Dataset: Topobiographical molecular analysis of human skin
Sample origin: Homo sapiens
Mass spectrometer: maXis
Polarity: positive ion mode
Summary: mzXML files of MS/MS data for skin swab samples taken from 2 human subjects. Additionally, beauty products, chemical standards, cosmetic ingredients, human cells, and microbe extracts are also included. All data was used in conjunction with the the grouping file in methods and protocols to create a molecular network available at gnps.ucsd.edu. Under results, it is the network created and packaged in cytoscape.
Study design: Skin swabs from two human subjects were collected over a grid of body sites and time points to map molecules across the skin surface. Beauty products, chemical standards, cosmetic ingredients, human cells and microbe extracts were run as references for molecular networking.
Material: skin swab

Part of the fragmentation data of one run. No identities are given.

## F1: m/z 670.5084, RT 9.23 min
667.491;100
666.988;87
667.992;43
668.492;13
658.974;7
173.153;5
668.994;5
115.111;4
658.477;3
369.260;3

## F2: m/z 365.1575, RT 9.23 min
174.989;100
363.142;92
243.099;80
107.964;76
184.887;76

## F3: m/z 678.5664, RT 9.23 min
365.137;100
674.976;68
675.478;39
366.135;31
337.104;30
675.975;27
117.090;16
338.102;14
670.995;14
666.951;12

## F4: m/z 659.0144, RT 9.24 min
655.996;100
173.154;87
656.496;83
231.194;35
269.718;35
657.001;34
115.112;32
117.091;24
298.740;22
233.176;18

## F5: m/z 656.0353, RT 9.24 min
173.154;100
298.741;49
231.194;42
115.111;35
233.173;31
327.760;30
175.134;26
301.219;21
269.720;21
270.222;19

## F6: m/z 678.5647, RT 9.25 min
674.973;100
365.138;98
675.476;92
337.105;68
676.477;59
675.973;41
173.153;37
366.148;33
115.113;33
117.091;26

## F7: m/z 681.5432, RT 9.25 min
678.524;100
679.028;80
679.527;43
365.136;40
680.029;35
678.455;22
677.951;21
337.103;14
678.951;13
366.135;12

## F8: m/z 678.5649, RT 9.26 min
675.476;100
675.979;63
674.977;59
365.135;40
337.106;24
676.476;21
255.230;17
366.136;17
173.154;15
666.965;14

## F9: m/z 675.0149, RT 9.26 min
670.971;100
173.153;93
671.474;65
117.091;58
365.140;58
671.972;52
670.007;47
255.231;45
666.456;41
115.108;36

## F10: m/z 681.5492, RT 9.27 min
678.526;100
679.027;73
679.529;51
677.956;21
365.133;20
680.033;19
337.104;17
678.461;14
670.015;10
255.230;9

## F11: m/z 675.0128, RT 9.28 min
671.470;100
670.968;81
671.974;58
173.154;41
365.136;38
666.466;36
666.967;32
255.230;31
366.141;24
115.111;24

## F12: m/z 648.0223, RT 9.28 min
173.154;100
175.131;56
231.195;55
117.093;50
115.112;29
337.106;25
233.175;24
289.239;21
291.216;17
407.297;16

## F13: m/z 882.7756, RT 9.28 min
145.122;100
289.236;73
217.179;59
433.351;38
361.296;37
146.127;34
865.693;27
866.694;27
669.962;22
505.412;20

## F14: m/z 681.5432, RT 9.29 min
678.528;100
679.029;85
679.527;45
680.029;23
365.136;18
173.155;18
678.457;14
677.955;13
337.106;12
678.955;11

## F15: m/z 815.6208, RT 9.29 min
812.597;100
812.095;61
813.098;49
813.599;18
173.154;9
814.100;7
811.615;6
231.195;5
115.111;4
811.134;3

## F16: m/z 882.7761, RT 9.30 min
145.122;100
289.236;66
217.182;38
865.701;34
866.701;27
433.351;26
361.293;26
290.243;24
505.407;16
669.460;14

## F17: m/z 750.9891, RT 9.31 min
669.464;100
669.967;50
670.466;28
281.246;18
667.489;16
666.983;15
748.519;14
749.013;13
749.421;10
670.976;10

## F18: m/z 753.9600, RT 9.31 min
669.469;100
669.970;63
670.471;48
670.969;21
365.142;12
750.916;10
671.470;9
465.329;8
717.915;8
366.160;7

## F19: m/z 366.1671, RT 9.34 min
243.101;100
320.872;74
364.245;74
133.091;70

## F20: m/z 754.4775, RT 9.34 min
669.466;100
669.964;81
670.471;17
365.135;13
670.969;11
752.647;11
337.103;11
668.449;10
173.161;9
277.217;8

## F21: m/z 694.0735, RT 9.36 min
117.090;100
692.516;100
691.486;87
669.474;77
669.992;74
207.215;69
107.967;67
173.156;64
473.141;64
655.993;64

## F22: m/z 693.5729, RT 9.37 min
685.522;100
173.155;98
656.487;73
685.016;70
115.114;57
309.269;56
231.195;51
327.763;49
539.919;44
690.500;44

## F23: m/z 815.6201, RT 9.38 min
812.596;100
813.095;69
812.093;68
813.596;30
814.100;9
173.154;8
115.111;7
811.614;6
231.197;3
429.279;3

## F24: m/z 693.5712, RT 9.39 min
685.521;100
115.111;88
173.153;68
685.019;64
117.092;61
289.234;39
687.491;37
691.519;34
591.447;32
308.298;31

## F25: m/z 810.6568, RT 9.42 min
173.153;100
115.111;68
231.195;46
117.090;28
233.175;24
175.132;23
801.104;21
232.200;15
289.238;14
485.343;14

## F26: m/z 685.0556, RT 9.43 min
173.155;100
269.716;36
231.196;34
233.175;31
115.111;26
175.131;23
682.510;20
299.239;20
347.279;19
417.299;19

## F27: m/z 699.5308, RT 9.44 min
696.512;100
696.010;63
697.014;53
697.514;13
698.013;8
173.153;4
688.505;3
688.002;3
429.281;3
371.240;3

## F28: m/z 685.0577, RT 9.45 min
173.154;100
231.195;49
269.718;49
298.742;48
115.111;41
117.091;39
327.761;34
289.238;32
233.174;25
301.215;21

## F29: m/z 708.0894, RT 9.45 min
365.138;100
706.472;55
366.137;35
704.490;32
705.002;28
173.152;15
696.503;14
704.596;13
703.997;11
706.582;11

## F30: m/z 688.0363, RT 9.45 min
685.017;100
685.521;80
173.154;73
686.022;42
115.111;31
686.524;30
233.176;27
117.090;23
269.721;23
231.196;23

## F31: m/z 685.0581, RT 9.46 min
173.154;100
115.112;49
231.196;44
269.718;42
233.175;39
298.740;37
356.781;29
299.243;26
327.761;26
117.091;19

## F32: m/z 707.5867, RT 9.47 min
365.136;100
703.996;97
704.501;92
704.996;60
705.497;44
366.140;30
706.003;25
117.091;24
173.153;23
705.607;15

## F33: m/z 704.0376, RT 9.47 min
365.136;100
699.991;90
700.493;84
117.090;28
175.132;23
699.535;22
366.136;21
699.495;21
700.991;21
115.111;20

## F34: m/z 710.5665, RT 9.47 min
707.545;100
708.048;82
708.549;44
709.049;19
365.133;18
173.154;12
366.140;11
707.477;10
706.976;10
707.979;8

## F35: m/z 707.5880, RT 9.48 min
704.499;100
705.002;76
703.997;62
365.137;39
705.502;28
173.153;12
115.111;12
366.140;11
231.195;10
706.015;9

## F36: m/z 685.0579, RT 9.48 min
173.154;100
231.196;52
115.112;50
117.091;41
298.739;29
299.244;29
233.175;25
269.721;25
289.239;18
327.762;18

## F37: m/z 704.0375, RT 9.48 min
699.990;100
365.136;71
700.498;63
700.995;30
173.153;29
115.112;16
231.191;15
695.985;14
117.091;14
699.526;11

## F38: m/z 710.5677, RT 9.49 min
707.545;100
708.049;96
708.549;43
365.135;20
706.974;19
707.475;17
709.052;15
707.982;14
706.470;12
231.192;9

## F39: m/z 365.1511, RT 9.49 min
175.842;100
201.252;86
363.214;86
284.816;82
123.938;79
243.098;79
347.226;79
129.995;71
185.889;68

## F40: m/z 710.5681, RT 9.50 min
707.548;100
708.050;84
708.550;43
709.051;22
707.474;20
365.137;14
707.976;13
706.975;11
706.473;8
699.537;6

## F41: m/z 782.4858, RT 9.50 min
698.987;100
698.486;89
699.488;35
699.990;14
780.600;12
700.499;10
780.553;9
697.512;8
698.568;8
780.700;8

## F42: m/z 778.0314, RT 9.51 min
698.487;100
698.988;77
696.012;24
696.508;24
699.494;24
699.989;14
693.528;14
697.501;12
697.543;11
775.070;11

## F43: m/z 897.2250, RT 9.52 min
115.112;100
698.984;93
699.483;92
117.090;75
173.149;60
815.070;57
698.489;55
175.139;50
812.590;50
348.305;45

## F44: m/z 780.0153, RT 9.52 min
698.484;100
698.988;85
696.008;41
699.488;34
696.511;27
699.985;14
697.002;11
701.009;10
521.453;8
777.947;8

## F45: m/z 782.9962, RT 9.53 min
698.486;100
699.488;65
698.988;61
699.994;13
706.978;8
699.547;7
710.472;6
332.772;6
173.156;5
700.507;5

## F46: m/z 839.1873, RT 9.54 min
698.983;100
699.484;97
117.092;85
173.153;75
115.111;58
700.485;52
698.485;48
289.232;45
837.616;45
173.116;43

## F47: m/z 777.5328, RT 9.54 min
698.486;100
698.989;69
696.506;26
696.006;24
699.484;20
775.050;17
775.557;16
699.980;11
693.527;11
697.007;9

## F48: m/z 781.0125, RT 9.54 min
698.488;100
698.987;75
699.487;28
699.994;16
696.504;15
697.009;14
741.469;11
698.375;11
214.158;10
699.670;10

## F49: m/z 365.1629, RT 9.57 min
195.120;100
347.300;100
151.091;96
184.888;96
158.962;91
107.968;87
192.948;87
243.102;87
141.115;83
159.967;83

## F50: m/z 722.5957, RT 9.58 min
587.466;100
141.112;98
173.152;88
719.504;83
215.168;78
588.461;73
496.334;70
314.198;65
117.090;63
131.106;63

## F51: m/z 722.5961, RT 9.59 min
173.155;100
115.112;76
685.025;61
714.040;57
715.547;48
283.260;45
714.539;40
174.154;39
720.508;39
715.068;37

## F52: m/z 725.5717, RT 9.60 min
722.552;100
723.054;77
723.556;32
724.051;17
173.154;16
117.091;12
115.112;11
233.177;10
722.314;10
175.136;8

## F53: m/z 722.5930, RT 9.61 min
173.154;100
115.111;95
714.539;48
117.091;46
231.195;43
175.136;40
719.450;38
714.037;35
716.530;31
720.689;29

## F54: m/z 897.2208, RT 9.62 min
117.090;100
115.111;61
698.979;50
231.203;45
554.349;44
895.572;44
255.158;42
889.143;41
292.218;38
733.711;38

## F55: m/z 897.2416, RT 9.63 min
173.154;100
233.174;48
115.116;41
175.130;36
298.742;31
186.122;29
231.192;28
227.083;27
173.200;26
258.897;25

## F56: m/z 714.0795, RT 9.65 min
173.153;100
231.195;56
299.240;45
298.741;41
233.173;39
269.720;33
214.156;23
327.760;23
272.198;22
175.133;22

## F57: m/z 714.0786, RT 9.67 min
173.153;100
298.741;56
231.194;39
233.172;28
269.721;23
347.282;22
175.132;22
115.112;21
377.193;20
299.240;19

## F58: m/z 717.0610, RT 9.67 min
714.040;100
714.539;82
715.045;52
173.153;51
715.542;40
233.175;33
231.195;29
115.111;26
327.757;23
298.739;21

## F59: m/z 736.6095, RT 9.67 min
734.020;100
733.017;74
733.520;73
734.520;39
173.151;39
735.028;21
414.077;20
699.483;20
683.457;18
733.759;18

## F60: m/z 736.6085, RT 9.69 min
733.522;100
734.017;98
733.016;67
734.518;37
735.030;24
173.152;17
175.130;14
732.893;13
733.232;13
117.093;13

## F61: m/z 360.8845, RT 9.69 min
163.076;100
105.034;31
107.966;11
106.040;9
151.095;9
206.889;9
226.945;8
164.081;7
165.078;7
136.148;7

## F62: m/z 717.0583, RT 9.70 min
714.540;100
714.039;98
173.153;50
715.040;42
231.196;33
115.112;33
269.719;27
715.543;24
117.090;23
175.133;18

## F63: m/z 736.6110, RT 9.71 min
733.519;100
733.015;55
734.020;53
173.153;27
734.522;23
117.090;21
115.111;12
735.029;12
175.132;11
173.114;11

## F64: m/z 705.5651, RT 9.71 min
365.136;100
173.153;38
231.195;35
289.234;25
291.216;24
117.090;20
233.170;20
349.254;14
703.000;14
347.278;13

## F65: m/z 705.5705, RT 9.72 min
365.137;100
173.153;67
231.195;52
175.133;31
117.090;29
366.140;27
233.172;26
291.215;25
232.192;20
702.993;20

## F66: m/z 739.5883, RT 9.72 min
736.567;100
737.069;95
737.574;41
735.999;27
738.073;17
736.503;16
735.491;11
173.153;10
117.089;7
231.193;6

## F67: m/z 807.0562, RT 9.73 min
727.503;100
728.009;61
725.032;50
725.533;38
728.514;34
722.556;20
723.049;18
726.029;15
804.600;12
723.575;11

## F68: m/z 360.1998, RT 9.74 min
163.075;100
105.033;30
164.079;17
106.037;6
183.110;5
245.156;5
258.050;5
158.964;5
217.081;5
123.938;4

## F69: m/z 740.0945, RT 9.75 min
737.069;100
737.569;85
736.567;69
738.071;38
736.494;22
736.991;21
735.995;13
714.033;10
173.157;9
133.086;9

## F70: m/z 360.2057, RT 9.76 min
163.075;100
105.033;18
164.079;14
149.024;8
106.037;6
192.943;5
107.966;5
135.002;5
162.872;4
165.080;4

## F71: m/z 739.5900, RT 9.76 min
737.069;100
736.565;81
737.567;45
736.495;31
735.997;28
736.993;19
738.071;17
173.152;10
117.092;8
735.497;6

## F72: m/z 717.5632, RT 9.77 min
714.542;100
173.153;98
714.038;78
715.040;39
115.112;34
231.195;34
233.175;33
117.091;32
715.543;21
269.720;20

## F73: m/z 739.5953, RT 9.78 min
737.071;100
736.565;65
737.573;28
735.994;22
738.070;22
736.501;18
735.497;14
736.996;10
117.091;10
115.112;7

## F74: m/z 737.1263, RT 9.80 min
735.495;100
734.017;64
733.516;63
733.019;34
734.526;25
173.155;16
735.003;13
231.190;11
226.945;11
308.200;9

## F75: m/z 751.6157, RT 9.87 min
173.155;100
118.099;62
117.097;53
745.085;45
192.913;41
197.116;41
291.230;41
334.877;41
233.193;40
308.284;40

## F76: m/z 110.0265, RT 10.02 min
99.013;100
100.013;26
90.004;22
98.011;17
90.946;12
101.010;12
98.957;11
